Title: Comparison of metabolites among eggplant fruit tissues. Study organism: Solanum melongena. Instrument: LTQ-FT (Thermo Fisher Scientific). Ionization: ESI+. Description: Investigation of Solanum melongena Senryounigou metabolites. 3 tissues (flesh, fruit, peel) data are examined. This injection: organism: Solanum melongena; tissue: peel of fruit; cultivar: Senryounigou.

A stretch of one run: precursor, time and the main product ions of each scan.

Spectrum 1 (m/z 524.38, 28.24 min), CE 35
strong (>30%): 184.21 506.41
medium (5-30%): 504.41 505.80 507.47

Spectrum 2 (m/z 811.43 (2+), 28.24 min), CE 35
strong (>30%): 680.08 736.65
medium (5-30%): 666.10 681.08 722.67 737.60 788.12 793.51 1164.56 1165.61

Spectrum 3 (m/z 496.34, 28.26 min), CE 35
strong (>30%): 184.07 478.36
medium (5-30%): 479.40

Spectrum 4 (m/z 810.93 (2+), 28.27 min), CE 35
strong (>30%): 680.09 736.62
medium (5-30%): 666.08 681.18 722.75 737.58 787.84 788.56 1164.53 1165.63

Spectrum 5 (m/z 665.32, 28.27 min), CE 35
strong (>30%): 283.16 301.10 437.18 455.28 473.26 475.11 629.15 647.16
medium (5-30%): 271.16 429.21

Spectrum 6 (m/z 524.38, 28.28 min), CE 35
strong (>30%): 184.09 506.43
medium (5-30%): 507.37
weak (<5%): 504.43

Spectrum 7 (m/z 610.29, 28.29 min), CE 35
strong (>30%): 397.23 448.30
medium (5-30%): 195.12 236.18 365.17 368.24 398.34 436.24 449.25 577.29

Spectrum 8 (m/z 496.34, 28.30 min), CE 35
strong (>30%): 184.08 478.36
medium (5-30%): 479.47

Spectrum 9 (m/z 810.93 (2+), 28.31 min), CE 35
strong (>30%): 679.80 680.47 736.38 737.10
medium (5-30%): 665.99 722.58 788.16 1164.61 1165.62 1221.56

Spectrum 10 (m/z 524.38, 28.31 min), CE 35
strong (>30%): 184.12 506.40
medium (5-30%): 504.58 507.41

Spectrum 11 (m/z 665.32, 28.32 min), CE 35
strong (>30%): 283.29 301.18 437.25 455.20 475.12 629.31 647.20
medium (5-30%): 472.89 473.50 628.68

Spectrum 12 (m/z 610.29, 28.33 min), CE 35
strong (>30%): 397.20 448.25
medium (5-30%): 195.18 236.14 365.22 368.32 398.29 436.26 449.24 577.29

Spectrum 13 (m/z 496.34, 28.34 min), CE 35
strong (>30%): 184.12 478.45
medium (5-30%): 479.41

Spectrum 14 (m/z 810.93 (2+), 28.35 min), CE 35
strong (>30%): 680.09 736.61
medium (5-30%): 665.93 722.57 737.51 788.04 1065.55 1164.61 1165.67 1221.62

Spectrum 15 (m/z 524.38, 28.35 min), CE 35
strong (>30%): 184.06 506.45
medium (5-30%): 504.35 507.54

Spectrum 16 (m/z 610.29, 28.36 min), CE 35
strong (>30%): 397.32 448.28
medium (5-30%): 195.12 236.25 365.22 368.22 398.37 436.32 449.32 577.36

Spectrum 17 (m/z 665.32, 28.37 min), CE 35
strong (>30%): 283.19 301.11 437.35 455.22 473.10 475.10 629.22 647.26
medium (5-30%): 454.58 646.61

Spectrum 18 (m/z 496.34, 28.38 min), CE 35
strong (>30%): 184.09 478.39
medium (5-30%): 479.47

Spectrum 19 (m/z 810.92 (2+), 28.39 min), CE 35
strong (>30%): 680.13 736.64
medium (5-30%): 666.06 722.38 727.62 737.59 788.07 1065.45 1164.60 1165.67

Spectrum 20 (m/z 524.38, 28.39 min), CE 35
strong (>30%): 184.16 506.47
medium (5-30%): 505.86 507.52
weak (<5%): 504.45

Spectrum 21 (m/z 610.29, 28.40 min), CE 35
strong (>30%): 397.27 448.25
medium (5-30%): 195.08 236.26 365.31 368.24 398.30 436.17 449.23 577.36

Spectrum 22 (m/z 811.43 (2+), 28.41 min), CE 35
strong (>30%): 680.09 736.65
medium (5-30%): 666.09 681.07 722.65 737.54 788.14 1065.52 1164.62 1165.59

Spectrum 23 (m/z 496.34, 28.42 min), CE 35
strong (>30%): 184.11 478.37
medium (5-30%): 479.50

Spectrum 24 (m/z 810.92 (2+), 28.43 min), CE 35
strong (>30%): 680.07 736.62
medium (5-30%): 666.10 681.06 722.65 737.53 788.57 793.59 1164.64 1165.60

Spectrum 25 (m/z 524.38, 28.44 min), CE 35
strong (>30%): 184.17 506.41
medium (5-30%): 507.38

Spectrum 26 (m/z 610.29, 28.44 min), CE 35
strong (>30%): 397.24 448.24
medium (5-30%): 195.15 236.18 365.27 368.23 398.30 436.21 449.24 577.35

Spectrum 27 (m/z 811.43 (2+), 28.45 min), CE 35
strong (>30%): 680.11 736.63
medium (5-30%): 665.89 681.16 723.11 737.61 788.18 1164.55 1165.53 1221.58

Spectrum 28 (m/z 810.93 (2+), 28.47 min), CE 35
strong (>30%): 679.83 680.55 736.40 737.01
medium (5-30%): 666.68 722.63 737.66 788.15 1164.57 1165.57

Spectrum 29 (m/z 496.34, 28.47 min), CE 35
strong (>30%): 184.06 478.36
medium (5-30%): 479.49

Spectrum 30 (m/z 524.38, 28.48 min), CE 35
strong (>30%): 184.07 506.43
medium (5-30%): 507.40
weak (<5%): 504.39
